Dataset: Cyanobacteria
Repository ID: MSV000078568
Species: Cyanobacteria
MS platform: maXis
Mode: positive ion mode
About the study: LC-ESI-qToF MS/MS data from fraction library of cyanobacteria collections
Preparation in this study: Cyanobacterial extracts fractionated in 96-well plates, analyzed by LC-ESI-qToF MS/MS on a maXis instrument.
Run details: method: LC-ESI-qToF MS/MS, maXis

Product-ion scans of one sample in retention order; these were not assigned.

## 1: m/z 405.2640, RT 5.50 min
109.1008 51
123.1199 53
152.0571 55
162.0407 50
232.0968 50
321.1527 60
356.2049 69
390.2375 53
403.2468 67
405.2600 999

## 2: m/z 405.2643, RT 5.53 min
159.1230 9
229.1394 11
263.2375 9
293.1423 10
325.1997 11
347.2000 14
359.1794 10
403.2021 10
403.2387 16
405.2615 999

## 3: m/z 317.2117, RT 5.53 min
116.1204 249
133.0653 291
141.0659 220
161.9675 272
166.0711 253
179.1107 272
183.1202 300
240.9857 249
256.2732 277
315.2269 999

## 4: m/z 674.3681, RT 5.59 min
137.0993 77
176.1025 108
206.0848 76
207.1203 85
290.1952 109
303.2039 232
304.2166 132
361.2349 108
369.1659 116
674.3587 999

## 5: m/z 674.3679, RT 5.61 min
109.1029 42
122.0578 41
176.1027 54
289.1900 40
290.1902 40
303.2027 141
304.2079 68
361.2306 86
369.1645 72
674.3624 999

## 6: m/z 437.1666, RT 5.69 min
168.0780 193
221.1146 247
289.1747 154
341.1831 140
371.6953 150
412.7149 142
423.2392 164
435.2285 146
435.3005 171
437.1645 999

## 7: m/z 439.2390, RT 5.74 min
168.0795 216
215.1391 155
223.0970 157
237.1179 135
320.2240 145
400.7225 131
422.7502 145
423.2379 180
437.2298 202
439.2354 999

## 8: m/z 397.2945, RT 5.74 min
197.1091 113
242.1334 111
254.1843 89
273.0823 92
301.1418 99
317.2083 999
318.2140 180
323.2174 96
337.1040 101
397.2917 322

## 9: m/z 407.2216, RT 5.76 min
311.1182 65
320.6937 61
329.1899 66
339.1923 147
348.1991 87
390.2188 66
404.2223 122
405.2315 196
405.2588 154
407.2201 999

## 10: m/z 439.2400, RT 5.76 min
168.0783 163
169.0805 184
221.1194 192
223.0958 339
277.1758 153
320.2187 165
376.2556 153
391.2222 157
422.2250 155
439.2383 999

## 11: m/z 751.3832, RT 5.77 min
57.9114 101
297.1936 132
303.1658 121
362.1777 344
390.2122 112
412.1985 300
413.1926 138
748.4586 126
749.0814 96
751.3813 999

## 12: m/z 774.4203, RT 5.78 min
218.1496 67
303.2036 111
304.2116 84
369.1998 102
411.2132 80
412.2223 73
674.3634 999
675.3632 433
676.3693 169
677.3665 77

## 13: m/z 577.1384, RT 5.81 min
149.0235 434
193.0498 174
195.1400 105
219.0599 117
287.1447 109
382.3993 151
385.0870 247
442.7001 130
528.7812 111
577.1336 999

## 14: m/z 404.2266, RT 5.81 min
155.0883 269
169.0753 176
207.1118 173
211.1440 173
307.2093 263
329.1884 247
348.1980 698
356.6967 189
402.2685 215
404.2249 999

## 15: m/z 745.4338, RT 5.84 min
155.1036 221
369.1638 293
394.3299 118
399.2108 196
407.2195 126
492.7579 116
497.2330 137
742.4528 196
743.3845 160
745.4335 999

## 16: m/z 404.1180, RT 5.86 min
164.0791 385
261.0487 251
274.1256 287
290.1266 246
333.1906 278
335.1552 246
343.1858 251
364.0652 305
402.3555 381
404.1177 999

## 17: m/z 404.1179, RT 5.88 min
133.0985 144
147.1215 167
179.1449 138
185.1303 146
239.0397 144
347.1978 167
389.2076 364
401.2169 183
402.2925 146
404.1132 999

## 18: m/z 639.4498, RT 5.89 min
114.0917 125
172.1214 160
199.0708 127
201.1552 117
376.2197 150
387.1337 125
389.2197 113
390.7250 111
637.3627 160
639.4420 999

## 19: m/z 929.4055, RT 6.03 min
281.0941 77
395.1722 76
481.2051 73
567.2458 73
653.2715 72
729.2947 72
739.3101 71
925.4545 73
927.4420 75
929.3984 999

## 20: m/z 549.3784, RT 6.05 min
229.0932 38
237.1241 36
345.1838 34
350.1378 32
382.1969 34
483.7736 33
528.4974 33
530.2833 32
547.3015 54
549.3751 999

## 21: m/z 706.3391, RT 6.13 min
231.1461 88
291.2234 97
303.2041 160
304.2103 91
335.1776 110
347.1832 86
369.1605 90
371.1649 81
373.2344 101
706.3359 999

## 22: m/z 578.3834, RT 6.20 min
210.1467 236
220.1328 281
238.1434 266
338.1976 146
339.1947 137
423.2834 215
424.2910 96
575.2964 99
576.3077 116
578.3776 999

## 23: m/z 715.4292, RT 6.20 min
133.0654 128
219.1571 135
225.1118 132
333.1838 128
369.1613 130
370.1768 179
435.2097 322
702.9167 150
713.4431 137
715.4276 999

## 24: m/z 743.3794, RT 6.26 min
140.0513 162
161.0949 137
164.1073 149
181.0830 144
316.1736 118
342.2061 116
372.2187 198
395.1540 132
438.2057 135
743.3708 999

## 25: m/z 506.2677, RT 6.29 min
109.0636 85
129.0509 85
192.1006 110
196.0836 93
237.0260 87
375.2736 97
393.0505 87
398.1411 85
436.2415 105
506.2643 999

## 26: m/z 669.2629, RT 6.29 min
553.2462 285
554.2585 295
562.2552 195
565.2504 183
567.2200 289
568.2208 281
582.2440 415
583.2496 244
592.2681 208
669.2540 999

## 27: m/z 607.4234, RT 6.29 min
155.1043 90
214.0837 100
261.0876 110
267.1782 100
295.1985 107
383.2364 100
431.2344 92
441.2757 136
605.2849 127
607.4194 999

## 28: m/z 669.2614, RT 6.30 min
553.2425 312
554.2479 130
565.2421 144
567.2231 547
568.2265 192
582.2499 459
583.2540 229
591.2571 156
667.4196 126
669.2603 999

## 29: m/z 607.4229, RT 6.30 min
109.1094 81
161.0924 69
189.0933 74
208.0753 70
252.1766 65
289.1717 73
316.0486 66
331.1850 65
385.2534 67
607.4151 999

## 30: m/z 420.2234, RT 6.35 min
135.1168 76
139.0742 61
153.0524 67
155.0691 139
308.1690 86
310.1747 59
337.1794 78
338.1798 67
364.1933 217
420.2186 999

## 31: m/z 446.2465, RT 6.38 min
131.1642 37
191.1651 37
221.0051 38
352.2111 42
361.1795 38
409.3015 37
429.2360 44
443.1991 137
444.2152 75
446.2438 999

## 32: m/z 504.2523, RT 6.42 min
156.1347 21
177.1303 23
233.1902 21
251.2006 22
359.2063 25
443.1651 21
485.3458 28
501.2983 30
501.3574 22
504.2478 999

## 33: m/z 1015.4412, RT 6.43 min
367.1313 98
471.1789 222
472.1964 121
481.2050 130
539.2089 106
567.2419 241
643.2512 95
653.2725 120
654.2806 146
1015.4367 999

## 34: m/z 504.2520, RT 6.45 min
157.1084 198
224.1138 186
243.0540 190
274.2048 198
397.1685 183
444.1959 239
471.1791 239
496.8084 190
502.3356 201
504.2465 999

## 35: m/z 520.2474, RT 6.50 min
174.1379 82
189.0766 73
220.0857 68
459.2367 76
478.2641 68
498.2241 77
516.3374 76
517.7811 88
518.3903 84
520.2419 999

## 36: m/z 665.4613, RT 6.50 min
250.8947 93
315.1934 123
329.1954 95
331.2163 110
564.2760 111
648.7397 110
663.2902 184
663.3857 95
663.4650 108
665.4566 999

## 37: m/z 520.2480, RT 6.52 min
164.0758 5
226.2044 5
228.1152 5
351.1515 5
490.7147 6
517.2270 8
517.3640 7
518.2169 7
518.3358 5
520.2443 999

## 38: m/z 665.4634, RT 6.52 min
158.1054 49
163.0636 47
374.2255 52
376.2207 59
413.2816 48
499.3069 56
567.7429 51
625.2897 48
663.2943 69
665.4604 999

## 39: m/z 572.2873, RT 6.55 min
134.0983 88
205.1213 182
209.1199 122
245.1155 227
257.1601 104
288.2115 97
297.1593 89
347.2764 95
570.3248 118
572.2843 999

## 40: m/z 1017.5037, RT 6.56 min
520.2436 999
521.2460 262
522.2413 309
523.2421 73

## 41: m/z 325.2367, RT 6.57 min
109.0076 85
145.1059 96
165.0726 83
173.1313 146
285.2794 135
286.3044 91
288.1844 95
311.6766 81
323.2721 96
325.2325 999

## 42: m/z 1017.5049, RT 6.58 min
520.2443 999
521.2473 266
522.2412 347
523.2427 84

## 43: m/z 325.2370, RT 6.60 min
125.0934 48
139.1178 67
140.9997 52
198.1401 56
221.2006 50
239.1234 51
241.1836 50
267.2127 86
284.6913 49
325.2343 999

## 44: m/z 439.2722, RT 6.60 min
123.0786 143
158.0798 228
179.1414 114
221.1900 999
222.1902 271
277.2184 166
319.2223 219
320.2272 187
437.2331 156
439.2681 367

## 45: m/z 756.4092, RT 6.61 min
246.1824 96
258.1450 146
330.1802 83
385.2440 243
386.2536 94
419.2234 84
451.2040 125
453.2126 83
743.3718 105
756.4023 999

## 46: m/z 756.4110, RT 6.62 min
258.1466 171
372.2011 48
378.1777 48
385.2436 215
386.2456 101
451.2036 102
452.2123 60
753.3760 66
754.3718 57
756.4060 999

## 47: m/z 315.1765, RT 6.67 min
105.0721 211
149.0618 131
191.1129 134
237.1281 610
238.1324 183
253.7625 138
285.2792 129
313.1619 141
313.2172 286
315.1729 999

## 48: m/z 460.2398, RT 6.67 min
119.0859 103
146.0682 795
147.0751 158
284.1140 96
284.7349 108
337.1560 999
338.1562 394
341.1844 117
353.2917 119
460.2359 750

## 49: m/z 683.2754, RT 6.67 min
257.1598 160
341.1927 173
537.2378 148
539.2410 146
553.2470 498
567.2289 554
582.2460 487
583.2382 377
680.3860 173
683.2690 999

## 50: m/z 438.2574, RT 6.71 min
159.0777 59
167.0855 61
181.1007 42
194.1115 48
209.1332 62
237.1276 482
238.1291 112
315.1740 999
316.1770 271
317.1819 48

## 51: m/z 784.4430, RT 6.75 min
230.1151 120
242.1454 115
243.1220 133
323.2587 162
329.2134 175
406.8607 135
421.2246 122
435.2069 193
782.4847 151
784.4333 999

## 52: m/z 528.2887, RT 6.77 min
131.0891 183
190.0715 87
195.0592 86
195.1259 92
246.0886 98
333.1617 133
525.1851 92
525.2911 111
526.3420 91
528.2855 999

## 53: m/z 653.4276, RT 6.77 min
110.1094 100
165.0493 111
431.2382 97
535.3257 139
590.3801 104
592.3499 123
621.3973 166
622.4092 135
651.3823 116
653.4251 999

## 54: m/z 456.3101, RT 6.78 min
85.9164 46
334.1981 999
335.2028 280
453.3321 41
454.1952 42
456.3060 224

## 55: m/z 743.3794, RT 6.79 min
279.1706 157
285.1446 159
313.2735 123
355.2281 178
372.2225 254
406.1991 260
438.1757 161
451.1963 159
739.4172 294
743.3710 999

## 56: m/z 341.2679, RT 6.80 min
107.0506 44
149.0886 54
177.0206 45
178.8897 50
209.1302 48
225.1192 43
263.1498 47
264.0934 53
339.1829 65
341.2651 999

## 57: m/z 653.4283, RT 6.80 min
323.2146 160
349.1628 109
360.2991 109
495.2839 105
535.3286 212
621.3941 177
622.4094 160
650.4502 140
651.3626 116
653.4225 999

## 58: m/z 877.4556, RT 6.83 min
152.1024 99
241.1311 99
334.1930 102
335.2066 116
456.3108 94
479.2211 104
819.4216 123
820.4395 91
874.4514 102
877.4479 999

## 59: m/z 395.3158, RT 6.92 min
124.0361 79
149.0424 76
165.0775 76
291.1277 82
314.2254 80
315.1653 160
316.1702 95
335.2503 78
393.2069 262
395.3112 999

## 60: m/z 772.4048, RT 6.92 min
131.0800 132
176.1017 134
291.1956 114
328.1801 117
354.1924 117
369.1669 117
657.3551 184
674.3592 210
676.3586 117
772.3991 999
